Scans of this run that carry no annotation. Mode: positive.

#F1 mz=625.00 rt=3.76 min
{"productMz": [84.9601,112.1128,114.1017,121.0652,132.0450,147.0450,149.0242,200.0712,201.0483,239.0706,279.0937,319.1739,331.1377,347.1686,363.1998,413.1834,477.2319,478.2357,505.1908,506.3311,552.2941,583.2932], "abundance": [18,15,11,10,24,13,12,11,15,14,16,13,12,24,21,36,100,21,15,21,29,13]}

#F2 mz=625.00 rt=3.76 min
{"productMz": [84.9603,112.1122,114.1018,132.0455,147.0449,149.0242,201.0490,239.0713,279.0941,297.2286,319.1738,331.1366,347.1677,363.1998,378.1455,413.1826,414.1838,477.2314,478.2357,505.1914,552.2934,583.2947], "abundance": [18,15,11,14,13,11,18,22,18,11,17,11,20,28,10,49,12,100,20,11,26,11]}

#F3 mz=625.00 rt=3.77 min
{"productMz": [84.9600,91.0549,112.1128,114.1008,147.0464,175.0741,201.0488,239.0710,279.0937,297.2293,319.1736,331.1369,333.1893,347.1684,363.2000,378.1465,413.1830,414.1851,477.2315,478.2360,493.3010,552.2935], "abundance": [26,13,19,17,20,18,22,33,23,15,21,16,16,27,43,16,77,17,100,22,15,23]}

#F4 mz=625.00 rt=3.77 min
{"productMz": [84.9600,112.1130,121.0651,147.0464,175.0744,201.0480,239.0713,279.0939,297.2297,319.1742,331.1378,333.1882,347.1690,363.2004,378.1463,413.1834,414.1859,421.2066,477.2312,493.3004,542.2390,552.2946], "abundance": [35,29,21,34,37,33,39,33,21,23,21,35,46,61,22,100,23,21,88,21,26,23]}

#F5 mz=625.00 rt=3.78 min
{"productMz": [84.9602,91.0548,112.1127,121.0659,147.0452,149.0245,175.0745,201.0490,239.0702,279.0933,297.2283,331.1372,333.1891,347.1685,363.1996,413.1828,421.2043,451.2158,477.2312,493.3000,542.2390,583.2941], "abundance": [63,32,44,39,54,31,78,54,41,57,32,36,67,80,75,100,37,40,73,46,49,32]}

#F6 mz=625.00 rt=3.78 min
{"productMz": [84.9602,91.0544,112.1123,121.0655,146.0692,147.0430,147.0521,175.0744,201.0482,279.0949,297.2289,331.1371,333.1894,347.1689,363.1995,413.1832,421.2057,437.2362,451.2154,493.3004,542.2376,583.2932], "abundance": [63,33,46,42,41,39,35,100,62,69,40,35,63,99,59,56,49,85,66,62,57,31]}

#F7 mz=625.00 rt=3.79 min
{"productMz": [84.9601,91.0544,112.1127,121.0651,146.0707,147.0467,175.0745,201.0485,279.0942,297.2291,333.1889,347.1685,361.1489,363.2004,397.1877,421.2049,437.2361,438.2400,451.2148,465.1937,493.3001,542.2386], "abundance": [38,18,24,21,25,40,68,30,34,22,37,48,16,21,16,28,100,21,50,17,49,31]}

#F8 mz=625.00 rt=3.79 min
{"productMz": [84.9605,91.0543,112.1129,121.0655,146.0705,147.0457,175.0748,190.0986,201.0484,279.0940,297.2296,333.1899,347.1684,363.2017,397.1882,421.2058,437.2367,438.2401,451.2161,465.1954,493.3008,542.2394], "abundance": [16,9,11,10,12,17,32,8,14,18,11,20,25,8,9,15,100,20,31,10,28,17]}

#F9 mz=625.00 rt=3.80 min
{"productMz": [84.9604,112.1131,114.1017,121.0654,133.0864,146.0707,147.0462,175.0744,201.0480,214.1452,279.0939,297.2293,333.1894,347.1692,362.2429,421.2055,437.2367,438.2405,451.2166,465.1956,493.2999,542.2387], "abundance": [10,7,5,6,5,6,10,14,9,5,10,6,16,19,5,10,100,19,20,5,14,10]}

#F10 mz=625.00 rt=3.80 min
{"productMz": [84.9604,112.1124,133.0864,147.0465,175.0751,201.0481,279.0937,297.2291,333.1893,347.1685,362.2413,421.2060,437.2366,438.2402,451.2157,453.2113,493.3003,542.2399], "abundance": [7,4,4,7,7,5,6,4,15,12,5,6,100,19,13,5,7,7]}

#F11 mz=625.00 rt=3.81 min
{"productMz": [84.9603,133.0857,147.0458,201.0479,279.0939,297.2295,315.2394,333.1889,347.1684,362.2410,421.2048,437.2360,438.2398,451.2147,453.2122,493.2996,542.2395], "abundance": [5,4,5,5,5,5,5,13,7,5,5,100,19,11,4,6,6]}

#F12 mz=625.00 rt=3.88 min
{"productMz": [84.9602,91.0546,112.1124,121.0660,147.0445,149.0236,150.0925,192.1026,201.0480,253.1346,279.0941,347.1686,392.1718,395.2149,437.2361,438.2402,451.2155,507.3166,542.2394,584.4385,592.3696,619.4167], "abundance": [10,29,10,8,11,13,7,18,9,9,11,14,6,6,100,18,10,19,18,12,6,9]}

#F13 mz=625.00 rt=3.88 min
{"productMz": [84.9599,91.0548,112.1124,121.0654,134.0604,147.0449,149.0240,150.0915,165.0702,192.1023,201.0482,253.1345,279.0929,347.1684,392.1703,437.2362,438.2399,507.3155,521.2578,542.2399,584.4398,619.4154], "abundance": [25,100,22,19,21,26,33,28,18,79,20,26,27,37,17,81,16,51,21,43,32,27]}

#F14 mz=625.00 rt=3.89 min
{"productMz": [84.9603,91.0547,121.0658,134.0600,147.0448,149.0240,149.0837,150.0916,165.0703,192.1027,201.0475,253.1341,279.0942,344.2439,347.1686,392.1714,437.2361,507.3157,521.2576,542.2393,584.4374,619.4168], "abundance": [18,86,16,20,19,31,16,33,19,100,16,21,21,14,23,15,20,46,20,33,21,24]}

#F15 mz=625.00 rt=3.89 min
{"productMz": [84.9601,91.0546,108.0810,121.0656,134.0601,147.0450,149.0243,149.0844,150.0914,165.0697,192.1027,193.1053,201.0483,253.1346,279.0938,347.1680,392.1698,507.3158,521.2577,542.2395,584.4395,619.4158], "abundance": [15,68,15,12,20,15,27,17,32,13,100,12,14,14,15,12,12,36,22,25,16,20]}

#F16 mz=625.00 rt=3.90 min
{"productMz": [84.9605,91.0548,107.0740,108.0812,134.0604,147.0452,149.0239,149.0840,150.0916,165.0709,192.1026,193.1057,201.0490,253.1345,279.0937,392.1708,395.2144,507.3163,521.2571,542.2396,584.4388,619.4164], "abundance": [12,60,12,15,18,12,26,17,34,12,100,14,11,13,12,11,11,37,26,18,16,20]}

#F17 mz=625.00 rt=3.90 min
{"productMz": [84.9598,91.0546,107.0730,108.0815,134.0606,149.0234,149.0841,150.0914,165.0699,170.1177,192.1026,193.1048,253.1343,279.0940,392.1718,395.2151,507.3155,508.3188,521.2576,542.2386,584.4390,619.4154], "abundance": [10,50,11,15,18,26,17,31,10,10,100,13,12,11,10,11,40,9,28,14,15,20]}

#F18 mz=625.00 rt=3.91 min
{"productMz": [84.9603,91.0545,107.0733,108.0808,134.0606,149.0237,149.0843,150.0914,165.0699,170.1174,192.1024,193.1055,201.0486,253.1339,392.1719,395.2156,507.3159,508.3189,521.2576,542.2394,584.4385,619.4156], "abundance": [9,43,10,13,17,23,17,34,8,8,100,13,9,12,11,10,51,14,29,9,14,20]}

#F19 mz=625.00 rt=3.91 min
{"productMz": [91.0547,107.0738,108.0811,134.0606,149.0241,149.0841,150.0919,165.0707,170.1182,192.1026,193.1056,201.0484,253.1353,283.0615,392.1717,395.2162,507.3164,508.3196,521.2578,542.2398,584.4392,619.4171], "abundance": [42,11,16,17,17,17,33,8,9,100,13,8,18,9,10,9,67,18,31,9,13,19]}

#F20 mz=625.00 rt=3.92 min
{"productMz": [91.0548,107.0737,108.0811,134.0605,149.0243,149.0841,150.0919,165.0709,192.1029,193.1058,253.1348,279.0945,283.0611,313.0714,392.1718,395.2159,507.3166,508.3193,521.2581,542.2403,584.4396,619.4170], "abundance": [47,11,14,16,12,17,31,10,100,13,21,7,11,9,9,11,66,16,29,8,11,18]}

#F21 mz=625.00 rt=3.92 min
{"productMz": [91.0546,107.0739,108.0811,134.0604,149.0241,149.0844,150.0915,165.0705,192.1026,193.1052,253.1346,283.0613,313.0717,392.1713,395.2155,507.3163,508.3195,521.2577,522.2629,542.2401,584.4395,619.4164], "abundance": [76,11,16,17,11,17,33,17,100,12,22,13,11,10,16,67,17,34,8,9,16,24]}

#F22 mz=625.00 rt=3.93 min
{"productMz": [91.0548,108.0813,134.0611,149.0238,149.0843,150.0914,165.0702,166.0765,192.1025,193.1059,253.1346,279.0941,283.0615,392.1719,395.2161,507.3162,508.3192,521.2581,542.2398,584.4401,619.4170,620.4201], "abundance": [100,11,13,10,13,24,21,9,76,9,18,8,9,10,25,54,13,35,9,18,32,10]}

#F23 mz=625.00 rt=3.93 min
{"productMz": [91.0547,134.0605,149.0237,150.0912,165.0703,166.0772,192.1023,201.0484,253.1343,279.0935,395.2159,397.1883,427.1981,447.1846,507.3164,508.3188,521.2581,522.2625,549.2158,584.4384,619.4169,620.4203], "abundance": [100,8,11,15,21,9,47,9,10,9,32,10,9,9,49,12,38,9,9,17,41,13]}

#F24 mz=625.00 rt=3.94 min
{"productMz": [91.0547,109.1018,149.0238,165.0700,170.1182,192.1027,241.0867,270.2075,279.0943,395.2159,397.1881,427.1977,447.1835,507.3156,508.3196,521.2576,522.2617,542.2394,549.2160,584.4399,619.4166,620.4200], "abundance": [100,12,18,19,17,35,11,12,12,41,19,11,13,65,15,57,14,12,13,20,65,21]}

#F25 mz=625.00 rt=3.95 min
{"productMz": [91.0547,109.1015,149.0240,165.0708,170.1180,192.1026,259.1529,270.2067,279.0942,333.1888,347.1693,395.2152,397.1873,507.3159,508.3194,521.2578,522.2625,542.2390,549.2161,584.4395,619.4164,620.4189], "abundance": [84,29,26,16,41,20,17,26,17,19,15,40,22,97,24,100,24,21,20,21,82,25]}

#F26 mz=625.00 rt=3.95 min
{"productMz": [84.9605,91.0546,109.1015,147.0452,149.0240,152.1078,170.1181,188.1287,270.2069,333.1894,347.1680,395.2159,397.1884,507.3162,508.3194,521.2575,522.2620,542.2395,549.2164,584.4390,619.4162,620.4193], "abundance": [12,39,30,12,20,13,43,13,28,27,14,26,14,97,26,100,25,25,19,13,60,19]}

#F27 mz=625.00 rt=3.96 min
{"productMz": [84.9599,91.0546,109.1016,147.0449,149.0238,170.1178,184.1340,188.1288,201.0482,270.2072,279.0938,333.1887,347.1685,395.2150,507.3160,508.3188,521.2574,522.2610,542.2396,549.2155,619.4162,620.4196], "abundance": [10,18,20,11,12,28,9,10,9,19,10,29,14,17,100,26,81,18,22,17,49,15]}

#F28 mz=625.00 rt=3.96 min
{"productMz": [84.9602,91.0548,109.1017,147.0445,170.1180,201.0487,270.2072,279.0946,333.1891,347.1686,391.1946,395.2158,407.2254,507.3159,508.3189,521.2573,522.2615,542.2397,549.2162,584.4395,619.4164,620.4189], "abundance": [7,11,9,8,14,8,10,8,28,11,7,13,8,100,26,46,11,16,11,11,46,14]}

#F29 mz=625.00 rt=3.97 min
{"productMz": [84.9600,91.0544,114.0928,147.0446,201.0489,279.0934,333.1892,347.1685,391.1949,395.2155,407.2261,507.3160,508.3186,521.2574,522.2618,528.1848,542.2389,549.2169,565.3221,584.4384,619.4163,620.4189], "abundance": [6,9,6,6,7,6,26,12,7,15,7,100,26,24,6,11,9,6,7,13,41,13]}

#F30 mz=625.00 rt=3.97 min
{"productMz": [84.9598,91.0548,114.0921,121.0653,147.0449,201.0479,279.0927,333.1894,347.1686,391.1951,395.2155,405.1752,407.2256,507.3161,508.3196,521.2578,528.1855,542.2393,565.3203,584.4392,619.4167,620.4192], "abundance": [6,9,6,6,6,6,7,25,14,7,18,6,7,100,27,10,13,6,6,11,33,11]}

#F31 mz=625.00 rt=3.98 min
{"productMz": [84.9600,91.0549,114.0928,121.0656,147.0448,201.0480,279.0937,333.1887,347.1682,391.1947,395.2159,405.1744,407.2256,507.3160,508.3191,521.2579,528.1843,542.2407,565.3190,584.4388,619.4159,620.4191], "abundance": [7,10,7,6,6,6,7,27,17,10,22,6,8,100,25,5,14,6,6,9,29,9]}

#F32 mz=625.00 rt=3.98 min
{"productMz": [84.9600,91.0545,147.0445,201.0484,279.0928,321.0955,333.1892,347.1685,391.1944,395.2156,405.1738,407.2252,481.2619,495.2420,507.3165,508.3196,528.1857,542.2393,565.3172,584.4391,619.4159,620.4195], "abundance": [8,10,8,7,8,8,39,21,16,24,7,13,13,6,100,26,11,7,11,8,29,10]}

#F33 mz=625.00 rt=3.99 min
{"productMz": [84.9601,91.0543,147.0450,201.0480,279.0925,321.0952,333.1885,334.1931,347.1680,391.1942,395.2157,407.2248,481.2622,482.2657,495.2412,507.3154,508.3185,542.2386,565.3182,584.4382,619.4151,620.4181], "abundance": [9,10,9,9,9,12,62,9,26,20,27,18,40,8,10,100,27,13,19,9,32,11]}

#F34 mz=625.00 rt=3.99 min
{"productMz": [84.9602,91.0546,147.0448,201.0489,279.0941,321.0952,333.1890,334.1931,347.1684,391.1944,395.2153,407.2250,481.2623,482.2661,495.2425,507.3156,508.3187,542.2394,565.3199,584.4386,619.4160,620.4178], "abundance": [9,9,9,8,9,12,70,10,21,19,23,12,79,15,14,100,26,13,22,8,35,11]}

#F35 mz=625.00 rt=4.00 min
{"productMz": [84.9601,91.0545,147.0445,201.0484,279.0934,321.0955,333.1887,334.1920,347.1680,391.1936,395.2146,407.2251,465.2316,481.2627,482.2657,495.2422,507.3157,508.3187,542.2386,565.3203,619.4166,620.4193], "abundance": [6,6,6,6,6,10,46,6,12,11,11,7,6,95,18,12,100,26,8,13,32,10]}

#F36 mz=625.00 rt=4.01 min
{"productMz": [84.9597,91.0541,118.0650,133.0861,147.0448,201.0488,279.0941,321.0948,333.1888,347.1678,391.1946,395.2151,465.2312,481.2625,482.2661,495.2418,497.2368,507.3159,508.3190,565.3220,619.4156,620.4187], "abundance": [4,5,5,5,6,5,5,8,24,9,8,5,5,100,20,9,5,98,25,6,30,9]}

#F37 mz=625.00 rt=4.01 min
{"productMz": [133.0864,147.0446,321.0955,333.1885,347.1684,377.2144,391.1944,465.2307,481.2625,482.2662,495.2417,497.2368,507.3159,508.3190,619.4162,620.4186], "abundance": [6,5,6,12,7,4,6,4,100,20,8,4,81,20,26,9]}

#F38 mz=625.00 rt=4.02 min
{"productMz": [133.0868,147.0451,321.0959,333.1896,347.1684,377.2139,391.1946,481.2626,482.2660,495.2419,497.2359,507.3160,508.3193,619.4162,620.4198], "abundance": [5,5,5,7,8,4,6,100,20,7,5,60,15,26,9]}

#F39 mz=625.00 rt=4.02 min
{"productMz": [133.0861,147.0450,321.0950,333.1886,347.1682,377.2151,391.1943,481.2624,482.2661,495.2429,497.2372,507.3157,508.3189,619.4161,620.4182], "abundance": [5,4,5,5,8,5,7,100,21,7,5,50,12,29,9]}

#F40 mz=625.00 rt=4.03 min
{"productMz": [133.0863,321.0951,333.1884,347.1686,377.2150,391.1949,481.2626,482.2664,495.2428,497.2374,507.3161,508.3194,619.4160,620.4188], "abundance": [5,6,6,8,5,8,100,21,6,5,46,11,28,10]}

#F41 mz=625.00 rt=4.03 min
{"productMz": [133.0869,321.0948,333.1895,347.1678,377.2152,391.1946,481.2628,482.2663,495.2426,497.2354,507.3160,508.3193,619.4163,620.4190], "abundance": [4,6,7,5,5,9,100,20,5,5,35,9,25,8]}

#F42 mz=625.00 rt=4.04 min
{"productMz": [133.0865,321.0951,333.1891,377.2152,391.1949,481.2628,482.2663,497.2359,507.3161,508.3193,619.4163,620.4189], "abundance": [4,5,5,5,5,100,21,5,20,5,19,6]}

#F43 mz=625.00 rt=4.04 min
{"productMz": [133.0863,321.0955,377.2151,391.1945,459.2806,481.2628,482.2656,483.2671,495.2422,497.2368,507.3160,508.3186,619.4162,620.4185], "abundance": [7,7,7,4,4,100,19,4,6,8,20,5,19,6]}

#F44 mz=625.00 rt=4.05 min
{"productMz": [133.0866,321.0956,377.2150,481.2624,482.2670,495.2416,497.2366,507.3160,619.4162], "abundance": [5,5,4,100,19,6,5,15,10]}

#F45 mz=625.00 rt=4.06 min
{"productMz": [133.0867,321.0953,377.2143,481.2626,482.2664,495.2419,497.2366,507.3156,508.3183,619.4158], "abundance": [4,6,4,100,20,8,5,25,6,12]}

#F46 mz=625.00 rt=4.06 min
{"productMz": [84.9604,133.0859,147.0448,201.0486,321.0956,336.2262,481.2626,482.2660,495.2425,497.2368,507.3159,508.3190,509.2216,606.3845,619.4160,620.4191], "abundance": [4,5,6,4,7,8,100,20,11,5,56,13,5,4,23,7]}

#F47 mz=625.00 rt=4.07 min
{"productMz": [83.0859,84.9600,91.0547,112.1127,114.0931,147.0449,201.0477,214.1441,232.1553,279.0947,321.0964,336.2260,481.2626,482.2657,495.2420,507.3157,508.3187,509.2196,565.2874,606.3836,619.4149,620.4182], "abundance": [7,9,7,7,7,13,9,6,7,9,7,19,84,16,11,100,26,7,9,11,47,15]}

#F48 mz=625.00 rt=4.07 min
{"productMz": [83.0859,84.9602,91.0546,112.1125,114.0924,147.0448,149.0233,180.0706,201.0488,214.1444,232.1573,279.0941,336.2264,481.2626,494.2845,507.3159,508.3192,565.2891,593.2430,606.3846,619.4156,620.4171], "abundance": [14,14,9,10,10,17,8,10,13,9,10,12,41,40,11,100,24,21,8,16,60,19]}

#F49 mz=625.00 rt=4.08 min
{"productMz": [83.0861,84.9601,112.1126,114.0930,147.0450,180.0704,201.0488,208.0950,214.1453,232.1568,279.0943,321.1855,336.2271,337.2303,481.2625,494.2853,507.3156,508.3186,565.2879,606.3842,619.4155,620.4203], "abundance": [26,20,15,16,26,22,21,15,16,16,21,16,100,19,20,19,83,21,48,21,81,24]}

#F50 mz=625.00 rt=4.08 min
{"productMz": [83.0861,84.9600,91.0549,112.1129,114.0927,147.0450,180.0706,200.0725,201.0491,208.0953,232.1559,279.0932,321.1854,336.2263,337.2287,494.2850,507.3166,565.2872,566.2912,606.3856,619.4160,620.4193], "abundance": [20,17,13,15,14,20,17,14,17,14,12,15,13,100,15,12,30,55,12,15,54,18]}

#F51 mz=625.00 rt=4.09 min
{"productMz": [83.0859,84.9602,91.0546,112.1125,114.0926,147.0446,149.0243,180.0699,200.0710,201.0491,214.1446,232.1558,279.0946,336.2261,337.2294,507.3153,565.2868,566.2893,593.2409,606.3856,619.4141,620.4197], "abundance": [22,21,19,17,16,26,16,16,24,20,15,15,21,100,16,15,86,20,14,17,47,14]}

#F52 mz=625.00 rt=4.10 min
{"productMz": [83.0862,84.9602,91.0546,112.1122,121.0657,147.0444,149.0245,179.1194,200.0708,201.0481,214.1438,232.1550,279.0938,336.2264,391.1945,405.1729,521.2577,565.2863,566.2883,593.2419,606.3839,619.4144], "abundance": [14,21,21,15,13,31,18,13,30,19,12,17,18,60,16,13,13,100,23,14,18,35]}

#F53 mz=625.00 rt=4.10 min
{"productMz": [84.9599,91.0548,112.1124,121.0657,147.0447,149.0241,200.0715,201.0494,207.0665,214.1445,232.1544,279.0937,336.2265,391.1938,405.1734,439.1974,565.2878,566.2897,593.2422,606.3848,619.4145,620.4166], "abundance": [19,21,15,13,34,16,31,19,10,15,16,18,27,16,12,10,100,23,14,24,32,10]}

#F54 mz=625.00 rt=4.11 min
{"productMz": [84.9603,91.0548,112.1124,121.0656,147.0448,149.0238,200.0712,201.0488,207.0676,214.1446,232.1549,279.0931,391.1945,405.1750,465.3057,475.3261,565.2897,566.2907,593.2438,606.3843,619.4149,620.4169], "abundance": [17,16,14,11,37,17,19,16,11,13,17,15,18,10,10,14,100,23,16,24,41,13]}

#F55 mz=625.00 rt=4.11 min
{"productMz": [84.9604,91.0547,112.1125,121.0652,147.0449,149.0238,200.0714,201.0493,214.1443,232.1555,279.0944,391.1943,405.1729,465.3060,475.3267,494.2856,565.2914,566.2911,593.2437,606.3861,619.4160,620.4194], "abundance": [15,13,12,9,34,17,11,15,11,18,15,23,9,9,22,11,100,23,16,19,54,17]}

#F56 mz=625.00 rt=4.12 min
{"productMz": [84.9602,91.0545,112.1121,121.0653,147.0447,149.0237,201.0484,207.0658,214.1443,232.1548,279.0941,391.1942,439.1968,465.3055,475.3259,494.2847,565.2895,566.2909,593.2423,606.3844,619.4152,620.4178], "abundance": [14,10,10,9,29,18,13,9,10,14,14,24,10,8,27,12,100,25,17,16,47,15]}

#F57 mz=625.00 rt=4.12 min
{"productMz": [84.9606,112.1126,121.0653,147.0443,149.0233,201.0488,207.0678,214.1446,232.1548,279.0943,391.1936,439.1990,475.3261,476.3300,494.2832,506.2839,565.2876,566.2897,593.2424,606.3840,619.4145,620.4164], "abundance": [11,9,6,17,14,10,7,8,8,10,17,12,25,7,9,7,100,24,13,13,25,9]}

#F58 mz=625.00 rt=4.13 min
{"productMz": [84.9602,91.0550,112.1121,114.0978,121.0646,147.0451,149.0239,179.1190,201.0479,232.1558,279.0951,391.1947,439.1994,475.3266,476.3297,506.2842,565.2859,566.2888,581.2586,593.2429,606.3854,619.4147], "abundance": [9,6,7,6,6,12,13,6,7,6,9,11,11,26,6,6,100,24,6,11,12,12]}

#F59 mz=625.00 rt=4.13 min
{"productMz": [84.9603,112.1128,121.0656,147.0447,149.0236,201.0490,207.0657,214.1455,279.0950,291.0841,391.1964,439.2004,461.2729,475.3263,476.3309,565.2855,566.2886,567.2888,579.2628,593.2428,606.3843,619.4144], "abundance": [9,7,6,8,14,8,5,6,9,7,8,9,8,32,7,100,24,5,6,15,15,5]}

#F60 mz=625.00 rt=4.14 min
{"productMz": [84.9600,112.1127,121.0656,147.0454,149.0239,173.0799,179.1185,201.0492,207.0662,214.1442,279.0944,291.0843,391.1941,438.2288,461.2737,475.3263,476.3283,565.2854,566.2880,579.2642,593.2434,606.3847], "abundance": [14,10,9,10,23,8,7,14,7,8,13,10,9,8,15,64,16,100,23,8,23,25]}

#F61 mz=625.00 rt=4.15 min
{"productMz": [84.9598,112.1125,121.0660,147.0449,149.0240,201.0488,207.0658,214.1446,279.0941,291.0850,391.1941,449.1999,453.3448,461.2729,475.3263,476.3292,565.2861,566.2893,575.2592,593.2421,606.3847,618.3850], "abundance": [17,12,11,12,31,18,11,10,15,13,13,10,11,17,100,26,66,15,10,25,30,10]}

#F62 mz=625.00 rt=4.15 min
{"productMz": [84.9602,91.0551,112.1123,121.0654,147.0450,149.0237,201.0484,207.0671,279.0941,291.0846,303.1788,391.1939,451.2516,453.3451,461.2733,475.3260,476.3296,565.2865,593.2433,606.3837,609.3114,618.3852], "abundance": [19,10,13,11,10,27,17,11,18,14,12,17,11,10,13,100,23,31,13,30,12,14]}

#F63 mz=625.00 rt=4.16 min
{"productMz": [84.9602,91.0547,112.1125,121.0653,147.0444,149.0242,201.0485,207.0667,214.1441,279.0952,291.0860,303.1787,377.2162,391.1953,449.1999,451.2520,475.3263,476.3291,565.2831,565.3154,606.3841,618.3855], "abundance": [29,14,20,16,15,42,23,16,16,26,22,20,15,25,15,19,100,24,14,13,39,21]}

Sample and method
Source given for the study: cover crops
Material: root exudate
Method: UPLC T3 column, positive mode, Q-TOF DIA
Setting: hydroponic
Project: CoverCrop RootExudates LCMS/MS DIA
Keywords: cover crops, root exudates
